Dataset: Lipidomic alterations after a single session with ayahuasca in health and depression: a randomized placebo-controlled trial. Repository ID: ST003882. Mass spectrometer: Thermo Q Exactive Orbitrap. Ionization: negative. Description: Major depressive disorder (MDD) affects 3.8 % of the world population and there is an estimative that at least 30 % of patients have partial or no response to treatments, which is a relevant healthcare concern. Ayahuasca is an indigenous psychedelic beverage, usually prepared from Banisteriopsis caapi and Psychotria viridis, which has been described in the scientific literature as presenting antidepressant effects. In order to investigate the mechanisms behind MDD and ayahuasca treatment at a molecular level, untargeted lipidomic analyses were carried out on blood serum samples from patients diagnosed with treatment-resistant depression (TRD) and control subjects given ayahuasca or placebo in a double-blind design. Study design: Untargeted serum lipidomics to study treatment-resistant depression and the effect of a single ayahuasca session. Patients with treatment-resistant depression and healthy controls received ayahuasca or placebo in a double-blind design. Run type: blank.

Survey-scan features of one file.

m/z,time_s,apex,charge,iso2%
194.9887,796,2.6e5,-,-
242.0283,796,2.2e5,-,-
560.9897,796,1.7e5,-,-
615.3242,797,3.5e5,-,-
547.9900,797,3.4e5,-,-
342.9490,797,3.2e5,-,-
117.0558,797,3.1e5,-,-
197.0820,797,2.4e5,-,-
315.0403,797,2.2e5,-,-
257.0519,797,2.1e5,-,-
491.2468,797,1.8e5,-,-
126.9051,797,1.7e5,-,-
526.9874,797,1.6e5,-,-
198.1136,798,2.6e5,-,-
303.0400,798,2.4e5,-,-
385.0432,798,2.3e5,-,-
819.5955,798,2.2e5,-,-
433.2447,798,1.9e5,-,-
274.9718,798,3.8e5,-,-
309.0320,798,3.7e5,-,-
516.9348,798,3.1e5,-,-
314.9279,798,2.9e5,-,-
150.0560,798,2.4e5,-,-
141.0612,798,2.4e5,-,-
455.0138,798,2.3e5,-,-
328.8846,798,2.3e5,-,-
396.9308,798,1.9e5,-,-
228.2049,798,1.8e5,-,-
348.9665,798,1.6e5,-,-
551.0323,799,3.4e5,-,-
169.0507,799,3.2e5,-,-
709.0213,799,3.0e5,-,-
208.9348,799,3.0e5,-,-
125.0608,799,2.9e5,-,-
251.0538,799,2.5e5,-,-
358.9463,799,2.2e5,-,-
159.1026,799,1.4e5,-,-
286.0032,800,2.8e5,-,-
199.0613,800,2.5e5,-,-
449.0979,800,2.4e5,-,-
234.1581,800,2.4e5,-,-
297.0082,800,2.4e5,-,-
146.0248,800,2.1e5,-,-
209.0044,800,3.8e5,-,-
237.9928,800,3.7e5,-,-
613.0025,800,3.6e5,-,-
385.0023,800,3.3e5,-,-
389.0766,800,3.1e5,-,-
424.9524,800,3.1e5,-,-
129.9758,800,2.8e5,-,-
371.1712,800,2.8e5,-,-
402.9977,800,2.7e5,-,-
498.9665,800,2.1e5,-,-
260.9461,800,2.1e5,-,-
260.9816,800,1.9e5,-,-
388.0297,801,3.3e5,-,-
205.9620,801,2.7e5,-,-
623.9760,801,2.6e5,-,-
376.9542,801,2.0e5,-,-
452.9403,801,1.9e5,-,-
500.9384,802,2.1e5,-,-
129.0194,802,2.0e5,-,-
352.9783,802,1.9e5,-,-
258.9843,803,4.2e5,-,-
866.5911,803,2.1e5,-,-
437.0268,803,2.1e5,-,-
592.9702,803,2.1e5,-,-
336.9666,803,3.7e5,-,-
193.9621,803,3.4e5,-,-
560.9888,803,2.8e5,-,-
255.9488,803,2.2e5,-,-
149.0095,803,2.1e5,-,-
178.9430,804,3.3e5,-,-
206.9804,804,2.8e5,-,-
401.9998,804,2.6e5,-,-
256.9461,804,2.5e5,-,-
173.9574,804,2.4e5,-,-
232.9789,804,2.3e5,-,-
750.9092,804,2.2e5,-,-
220.9809,804,2.0e5,-,-
412.8959,804,1.8e5,-,-
336.9518,804,1.7e5,-,-
217.0758,804,1.7e5,-,-
418.9351,804,1.4e5,-,-
459.0011,805,3.6e5,-,-
509.0056,805,3.6e5,-,-
510.9179,805,3.0e5,-,-
188.9720,805,2.9e5,-,-
462.9691,805,2.7e5,-,-
345.1918,805,1.6e5,-,-
558.9882,806,4.3e5,-,-
174.9925,806,3.8e5,-,-
688.9888,806,3.4e5,-,-
427.0023,806,3.3e5,-,-
610.9954,806,3.0e5,-,-
748.9212,806,2.8e5,-,-
492.9606,806,2.6e5,-,-
535.9561,806,2.6e5,-,-
785.0080,806,2.2e5,-,-
141.0115,806,4.0e5,-,-
554.9718,806,3.9e5,-,-
518.9660,806,3.6e5,-,-
416.9737,806,3.5e5,-,-
650.9511,806,3.3e5,-,-
189.9797,806,3.2e5,-,-
738.9599,806,3.1e5,-,-
584.9913,806,3.1e5,-,-
383.0144,806,3.0e5,-,-
580.9696,806,2.9e5,-,-
519.0315,806,2.9e5,-,-
183.0330,806,2.7e5,-,-
617.9589,806,2.4e5,-,-
516.9516,806,2.4e5,-,-
433.0191,806,2.2e5,-,-
666.9951,806,1.9e5,-,-
754.9376,807,3.5e5,-,-
830.9226,807,3.4e5,-,-
590.9394,807,3.4e5,-,-
363.0078,807,3.3e5,-,-
418.9694,807,3.3e5,-,-
409.1635,807,3.2e5,-,-
508.9373,807,2.8e5,-,-
636.9756,807,2.5e5,-,-
351.0163,807,2.4e5,-,-
832.9115,807,2.4e5,-,-
276.9313,807,2.3e5,-,-
814.9447,807,2.3e5,-,-
517.3017,807,2.0e5,-,-
531.3174,807,1.9e5,-,-
403.2341,807,1.9e5,-,-
457.2453,807,1.8e5,-,-
422.9910,807,1.6e5,-,-
213.0153,807,1.3e5,-,-
732.9460,808,3.3e5,-,-
361.9896,808,3.2e5,-,-
361.9797,808,2.9e5,-,-
478.2295,808,2.4e5,-,-
157.0356,808,2.3e5,-,-
912.9210,808,2.0e5,-,-
622.0049,808,3.9e5,-,-
552.9706,808,3.9e5,-,-
217.0201,808,3.7e5,-,-
541.0024,808,3.2e5,-,-
657.9583,808,2.3e5,-,-
189.0074,808,2.3e5,-,-
678.9585,808,2.3e5,-,-
275.1502,808,2.0e5,-,-
313.1655,808,1.8e5,-,-
503.2865,808,1.5e5,-,-
472.9694,809,4.3e5,-,-
216.9204,809,4.0e5,-,-
536.9746,809,3.6e5,-,-
618.9772,809,3.0e5,-,-
365.1373,809,2.6e5,-,-
425.0403,809,2.2e5,-,-
461.0067,809,2.2e5,-,-
502.9889,809,1.7e5,-,-
352.9182,809,1.5e5,-,-
756.9961,810,3.9e5,-,-
509.2525,810,3.0e5,-,-
542.9917,810,2.8e5,-,-
753.5678,810,2.8e5,-,-
536.2716,810,2.7e5,-,-
340.2034,810,2.4e5,-,-
494.2245,810,2.3e5,-,-
450.1980,810,2.3e5,-,-
606.0271,810,2.1e5,-,-
583.0294,810,1.8e5,-,-
866.5917,810,1.7e5,-,-
490.2304,810,1.7e5,-,-
452.2143,810,1.7e5,-,-
643.5546,811,4.2e5,-,-
344.0386,811,3.8e5,-,-
502.0288,811,2.9e5,-,-
423.1795,811,2.7e5,-,-
451.2105,811,2.6e5,-,-
467.2057,811,2.5e5,-,-
539.3471,811,2.4e5,-,-
704.0074,811,2.3e5,-,-
234.9759,811,2.2e5,-,-
552.2664,811,2.1e5,-,-
473.2397,811,1.9e5,-,-
443.2286,811,1.3e5,-,-
697.9913,811,4.5e5,-,-
221.9994,811,3.9e5,-,-
375.1662,811,2.0e5,-,-
285.0334,811,1.6e5,-,-
144.1109,811,1.2e5,-,-
675.9954,812,2.1e5,-,-
125.0971,812,1.8e5,-,-
580.9281,812,1.6e5,-,-
345.0347,813,2.9e5,-,-
411.1794,813,1.9e5,-,-
353.1373,813,1.9e5,-,-
433.2080,813,1.8e5,-,-
401.2182,813,1.7e5,-,-
525.2476,813,1.6e5,-,-
371.1710,813,1.6e5,-,-
403.1976,814,2.5e5,-,-
473.2758,814,2.1e5,-,-
